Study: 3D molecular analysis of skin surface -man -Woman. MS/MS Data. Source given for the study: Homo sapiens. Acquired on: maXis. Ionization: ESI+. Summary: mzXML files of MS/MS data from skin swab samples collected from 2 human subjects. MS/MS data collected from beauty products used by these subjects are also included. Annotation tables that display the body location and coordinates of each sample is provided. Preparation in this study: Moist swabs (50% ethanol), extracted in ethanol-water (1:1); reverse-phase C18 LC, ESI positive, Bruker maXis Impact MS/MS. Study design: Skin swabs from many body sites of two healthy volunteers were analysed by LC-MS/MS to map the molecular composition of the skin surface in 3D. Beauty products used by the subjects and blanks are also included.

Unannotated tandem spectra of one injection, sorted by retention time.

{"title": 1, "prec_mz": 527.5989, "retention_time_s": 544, "ms2": [[129.0522, 31], [184.8919, 25], [275.9483, 27], [354.2261, 30], [370.1605, 25], [460.2753, 25], [486.3683, 36], [509.3069, 26], [524.5968, 43], [525.2899, 100]]}

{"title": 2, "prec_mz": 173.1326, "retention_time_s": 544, "ms2": [[103.9917, 100], [130.0328, 84]]}

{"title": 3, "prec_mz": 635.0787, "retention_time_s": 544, "ms2": [[161.0242, 37], [218.9120, 36], [226.9535, 100], [283.2548, 49], [362.9324, 69], [363.9143, 36], [430.9174, 76], [565.2720, 38], [632.4853, 37], [633.4379, 54]]}

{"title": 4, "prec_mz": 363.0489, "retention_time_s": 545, "ms2": [[158.9588, 10], [208.9561, 11], [226.7594, 9], [226.9511, 100], [272.1339, 9], [296.9151, 12], [360.0887, 9], [361.1180, 9], [361.1545, 9], [361.2297, 10]]}

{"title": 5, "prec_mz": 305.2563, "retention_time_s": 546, "ms2": [[123.1226, 79], [184.0192, 83], [188.8525, 48], [213.9999, 100], [256.9122, 60], [303.1019, 71], [303.1469, 56], [303.1746, 94], [305.2604, 21]]}

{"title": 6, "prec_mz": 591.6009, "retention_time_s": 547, "ms2": [[173.1446, 48], [255.2628, 44], [382.9644, 50], [526.2771, 48], [560.8954, 43], [571.9913, 50], [588.4966, 49], [589.3792, 100], [589.4128, 70], [589.9196, 49]]}

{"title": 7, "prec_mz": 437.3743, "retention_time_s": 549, "ms2": [[252.8716, 70], [354.1070, 82], [354.9912, 74], [365.8820, 91], [371.1994, 70], [384.2041, 100], [435.1275, 63], [435.1805, 79], [435.2125, 75], [435.3424, 74]]}

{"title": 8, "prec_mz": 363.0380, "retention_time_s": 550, "ms2": [[90.0722, 27], [91.0797, 34], [101.0623, 45], [158.9590, 50], [226.9479, 100], [289.1021, 34], [296.8928, 27], [361.1201, 30], [361.1450, 34], [361.1704, 33]]}

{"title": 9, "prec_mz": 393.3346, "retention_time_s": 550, "ms2": [[135.0035, 68], [226.9545, 23], [373.8183, 58], [391.1187, 46], [391.1992, 100], [391.3036, 54], [391.3351, 46]]}

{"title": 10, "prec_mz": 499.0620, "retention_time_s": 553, "ms2": [[226.9500, 100], [256.0928, 25], [362.9201, 25], [363.0852, 17], [436.2303, 18], [453.1988, 22], [463.2596, 22], [496.2495, 23], [496.3273, 21], [497.2518, 22]]}

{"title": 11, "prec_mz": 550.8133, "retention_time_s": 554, "ms2": [[173.0737, 41], [296.3316, 51], [297.3391, 43], [298.3441, 100], [299.3460, 42], [393.0052, 48], [430.9062, 73], [482.8069, 52], [527.9530, 46], [548.5972, 52]]}

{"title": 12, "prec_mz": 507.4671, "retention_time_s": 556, "ms2": [[369.8926, 80], [371.1720, 76], [372.9682, 72], [381.3265, 100], [438.2278, 84], [460.9672, 90], [473.2623, 74], [504.2954, 74], [505.3300, 88], [505.9044, 74]]}

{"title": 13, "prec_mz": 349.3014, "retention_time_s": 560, "ms2": [[135.0032, 67], [205.8182, 64], [216.9145, 61], [218.1826, 72], [236.9266, 66], [276.1201, 61], [302.8763, 69], [311.9890, 75], [347.1721, 70], [347.2499, 100]]}

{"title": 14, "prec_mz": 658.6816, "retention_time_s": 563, "ms2": [[149.0181, 59], [173.1473, 57], [272.1900, 63], [294.9438, 61], [354.3351, 100], [429.7800, 55], [498.9114, 57], [629.3602, 75], [634.7680, 55], [655.9169, 55]]}

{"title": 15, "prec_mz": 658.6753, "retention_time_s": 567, "ms2": [[95.1251, 79], [100.0687, 51], [226.9532, 100], [353.0558, 56], [362.9081, 62], [401.9320, 50], [525.0553, 50], [633.7767, 65], [656.6569, 51], [656.8762, 64]]}

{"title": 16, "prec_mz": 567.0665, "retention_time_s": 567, "ms2": [[90.9735, 26], [121.0101, 26], [158.9592, 34], [226.9503, 100], [294.9326, 33], [362.9235, 98], [540.8895, 31], [564.4365, 28], [564.6434, 35], [565.4201, 28]]}

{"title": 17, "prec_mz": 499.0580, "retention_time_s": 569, "ms2": [[150.1352, 15], [158.9591, 22], [186.1389, 12], [226.9475, 100], [293.9810, 14], [294.9350, 13], [365.0565, 13], [431.9362, 11], [497.2336, 15], [497.4061, 11]]}

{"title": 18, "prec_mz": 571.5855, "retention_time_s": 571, "ms2": [[135.0085, 26], [226.9576, 21], [264.9478, 21], [314.9985, 22], [362.9305, 21], [368.8682, 23], [410.1472, 22], [432.9169, 22], [569.3106, 100], [569.3598, 24]]}

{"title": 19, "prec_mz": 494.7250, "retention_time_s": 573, "ms2": [[99.9589, 41], [226.9473, 100], [270.3005, 35], [287.9557, 30], [288.9189, 37], [349.6754, 38], [362.9069, 49], [362.9373, 46], [492.8047, 35], [493.2206, 74]]}

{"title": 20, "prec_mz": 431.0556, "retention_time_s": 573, "ms2": [[84.0991, 14], [158.9587, 36], [206.8701, 14], [226.9494, 100], [294.9366, 30], [320.8615, 18], [361.1351, 14], [362.9228, 59], [429.2692, 19], [429.3114, 43]]}

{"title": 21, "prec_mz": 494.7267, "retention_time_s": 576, "ms2": [[134.9989, 23], [158.9632, 22], [226.9473, 100], [268.2943, 20], [269.7533, 18], [270.3139, 58], [287.9633, 22], [289.9149, 26], [359.1611, 21], [362.9258, 39]]}

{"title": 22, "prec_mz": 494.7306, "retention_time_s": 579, "ms2": [[135.0008, 29], [158.9623, 42], [226.9502, 100], [270.3224, 30], [298.3645, 29], [430.9446, 36], [440.9070, 29], [475.2653, 27], [492.2984, 29], [493.2094, 36]]}

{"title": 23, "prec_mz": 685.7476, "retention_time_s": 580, "ms2": [[226.9462, 33], [270.9778, 34], [311.2879, 63], [550.8593, 30], [617.3461, 23], [661.7900, 23], [666.4653, 27], [682.6346, 51], [683.4293, 100], [683.6409, 36]]}

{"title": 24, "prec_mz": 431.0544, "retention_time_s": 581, "ms2": [[165.0869, 12], [226.9495, 100], [294.0725, 11], [294.9369, 34], [294.9774, 12], [301.2094, 12], [362.9247, 31], [362.9638, 11], [381.9598, 12], [415.2639, 11]]}

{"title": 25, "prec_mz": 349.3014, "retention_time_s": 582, "ms2": [[133.0818, 56], [160.1264, 77], [197.9671, 54], [218.1694, 100], [226.9540, 63], [258.1891, 58], [347.1622, 86], [347.1850, 63]]}

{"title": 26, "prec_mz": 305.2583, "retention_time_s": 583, "ms2": [[110.0911, 28], [135.0032, 35], [155.0681, 34], [210.9829, 34], [229.9012, 29], [293.1144, 30], [301.6688, 28], [303.1114, 29], [303.1163, 100], [303.1706, 27]]}

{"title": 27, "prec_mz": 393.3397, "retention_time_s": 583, "ms2": [[226.9540, 90], [250.8341, 12], [255.9813, 64], [256.9564, 72], [258.0005, 72], [282.1071, 100], [325.9868, 48], [353.1817, 46], [390.9801, 20], [391.1729, 80]]}

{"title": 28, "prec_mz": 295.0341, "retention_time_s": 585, "ms2": [[88.9369, 10], [90.9790, 10], [100.0725, 8], [142.1238, 8], [145.1257, 9], [158.9609, 32], [160.1296, 42], [226.9507, 78], [253.1655, 9], [293.2406, 100]]}

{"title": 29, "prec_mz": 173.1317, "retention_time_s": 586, "ms2": [[89.8854, 70], [91.0646, 79], [92.0470, 14], [108.9751, 19], [122.9373, 100], [135.1122, 68], [146.0840, 74], [148.9721, 89], [151.9719, 75], [160.0992, 49]]}

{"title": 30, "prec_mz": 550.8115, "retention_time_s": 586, "ms2": [[229.0548, 76], [243.9619, 67], [297.3376, 64], [299.3585, 66], [343.1029, 63], [521.3093, 69], [539.7791, 64], [547.5003, 66], [548.5975, 100], [549.2186, 67]]}
